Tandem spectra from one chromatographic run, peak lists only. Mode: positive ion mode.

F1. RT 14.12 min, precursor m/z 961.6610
961.659 100
915.726 25
808.049 34
788.586 25
763.520 39
745.555 40
732.566 42
660.485 27
648.761 47
412.029 24
325.065 31
219.106 40
113.108 28
59.051 24

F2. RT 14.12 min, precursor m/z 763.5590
677.432 100
660.404 21
651.441 17
625.943 18
551.461 54
537.446 21
519.443 31
480.366 39
302.191 28
295.179 42
223.244 28
153.099 20
100.117 29
97.070 21

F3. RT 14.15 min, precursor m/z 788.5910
766.559 56
742.538 44
618.909 53
617.437 67
532.317 40
515.254 40
386.261 49
383.330 62
333.198 100

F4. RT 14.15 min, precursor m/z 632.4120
612.411 100
594.465 68
516.838 64
475.302 77
417.776 100
388.236 61
379.231 71
366.179 71
328.317 61
255.166 58
185.135 64
100.109 61
93.070 71
71.084 64

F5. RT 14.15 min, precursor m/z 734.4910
722.264 50
712.794 50
694.971 72
672.518 61
652.952 57
633.395 59
551.093 61
478.311 65
464.231 52
397.326 98
314.201 61
226.074 100
209.039 63
109.074 61

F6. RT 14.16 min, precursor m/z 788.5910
788.586 100
765.842 6
754.510 6
710.472 7
707.566 9
691.480 7
670.446 15
598.759 7
586.491 11
586.403 15
488.382 7
308.681 7
239.099 8
231.193 6

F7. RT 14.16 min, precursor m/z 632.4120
605.454 39
578.367 35
569.512 45
516.370 33
497.340 45
492.231 100
432.359 61
418.234 33
417.254 30
277.107 38
238.189 35
233.173 48
196.135 39
173.125 38

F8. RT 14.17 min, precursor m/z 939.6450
939.633 100
855.186 12
786.471 6
779.312 5
697.458 5
687.840 5
671.555 6
665.508 9
621.423 6
613.451 5
494.333 5
175.145 8

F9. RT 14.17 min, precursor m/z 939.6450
939.643 100
919.346 17
855.603 14
855.215 66
855.186 48
793.261 16
548.012 56
525.365 40
521.235 16
497.265 22
445.253 14

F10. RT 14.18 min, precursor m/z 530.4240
513.348 32
493.418 26
491.397 26
490.269 39
489.320 35
468.916 27
467.217 35
457.254 38
428.901 30
297.221 31
278.189 53
277.165 100
265.177 66
257.098 49

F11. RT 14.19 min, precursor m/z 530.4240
502.276 100
491.398 56
416.424 81
366.317 50
344.233 56
296.182 92
296.167 50
74.103 83

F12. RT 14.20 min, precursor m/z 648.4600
612.513 20
607.454 13
367.330 7
362.352 10
295.217 7
281.189 8
229.171 12
229.155 11
228.170 22
228.157 100
211.161 21
211.150 10
210.152 39
210.142 40

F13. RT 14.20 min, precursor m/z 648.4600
648.453 41
461.380 14
447.292 15
383.336 14
228.172 19
228.156 100
210.157 59
210.147 52
210.129 19
195.097 18
183.101 19
182.161 14
141.095 17
128.072 20

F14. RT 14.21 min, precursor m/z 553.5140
535.445 7
509.482 6
508.488 29
508.468 29
330.163 3
280.204 5
262.135 4
242.128 4
238.180 100
201.130 3
156.104 7
148.122 4
138.973 4
138.089 49

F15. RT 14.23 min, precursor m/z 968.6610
961.955 56
950.701 82
896.995 91
883.648 94
500.411 74
492.946 76
489.060 62
480.874 100
411.183 53
369.357 59
331.246 53
312.768 59
295.207 53
253.288 59

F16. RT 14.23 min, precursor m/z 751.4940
751.502 100
714.553 5
671.591 5
664.466 5
610.349 7
581.999 4
565.353 8
535.228 6
497.393 5
340.174 5
262.135 5
131.087 7

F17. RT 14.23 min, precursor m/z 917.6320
917.629 100
874.385 3
758.513 3
718.601 4
697.793 3
673.919 3
661.476 7
606.594 7
551.401 7
489.284 3
474.350 6
406.319 3
159.142 3
145.107 3

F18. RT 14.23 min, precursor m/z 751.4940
751.502 100
747.007 24
715.523 17
683.520 18
645.792 17
505.326 17
496.358 18
495.373 24
468.330 21
443.289 17
395.357 90
285.247 18
182.122 35
100.111 18

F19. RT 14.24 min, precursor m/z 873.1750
832.920 68
793.505 82
753.378 86
692.856 75
688.443 75
572.028 71
542.375 71
491.462 71
445.890 86
423.688 82
313.274 75
297.278 64
161.121 100
111.079 86

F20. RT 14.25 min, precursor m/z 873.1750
813.812 25
793.574 26
788.652 45
775.646 26
711.341 31
704.508 25
671.368 55
635.214 100
610.003 31
603.870 24
517.261 30
369.351 25
327.196 25
304.189 26

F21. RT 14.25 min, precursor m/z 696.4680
687.942 35
661.501 31
634.520 61
544.480 28
529.315 28
528.426 29
468.180 62
453.339 39
439.349 29
437.116 100
396.246 32
383.333 28
235.257 46
152.111 54

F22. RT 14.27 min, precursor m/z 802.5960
802.591 100
758.528 7
692.012 10
677.613 7
634.421 21
533.433 6
363.218 8
342.331 11
338.156 22
250.154 7
232.123 8
227.208 6
199.077 7
195.192 6

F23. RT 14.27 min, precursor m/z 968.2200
949.749 67
927.395 85
926.101 74
924.799 74
905.617 70
841.719 74
796.885 85
640.922 67
525.401 74
369.367 74
293.180 78
253.293 93
231.136 74
102.104 100

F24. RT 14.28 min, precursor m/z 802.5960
802.598 100
756.592 6
755.480 4
730.614 4
723.495 4
719.111 5
698.970 4
592.378 4
533.384 7
487.332 3
361.158 5
307.297 4
275.165 3
142.089 6

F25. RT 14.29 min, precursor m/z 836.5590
836.560 100
801.606 12
748.609 7
643.987 8
590.367 16
494.675 6
435.203 9
425.154 6
371.108 8
309.258 6
270.205 7
219.136 13
194.142 10
71.091 15

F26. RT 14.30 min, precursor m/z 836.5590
836.568 100
822.616 7
810.183 8
792.625 9
754.936 8
730.560 6
719.456 7
705.426 7
495.448 6
355.161 13
347.116 7
313.277 7
272.188 6
186.125 7

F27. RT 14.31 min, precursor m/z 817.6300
817.620 100
776.966 18
758.591 10
690.569 7
664.470 6
648.424 6
634.428 8
622.396 9
603.456 6
552.458 6
339.125 6
213.113 6
206.131 7
129.090 9

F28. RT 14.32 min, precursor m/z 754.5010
705.130 30
702.435 24
685.973 22
631.447 28
564.398 52
477.409 22
437.307 31
385.222 23
348.224 33
313.324 100
281.036 28
277.119 24
124.099 25
106.962 22

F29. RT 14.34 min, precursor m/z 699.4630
699.460 100
682.549 7
664.363 8
655.924 8
647.461 10
625.389 12
549.369 7
507.342 7
485.295 14
457.258 9
453.362 8
361.237 7
265.060 9
156.098 7

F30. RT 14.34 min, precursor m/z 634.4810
618.393 60
616.599 48
616.492 48
607.369 48
594.553 52
438.409 43
353.313 100
322.746 55
277.178 50
262.161 48
166.086 48
157.009 57
153.048 52
133.097 60

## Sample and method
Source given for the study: cover crops
Preparation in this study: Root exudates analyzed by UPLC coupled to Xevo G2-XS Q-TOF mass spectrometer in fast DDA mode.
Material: root exudate
Dataset: CoverCrop RootExudates LCMS/MS DDA
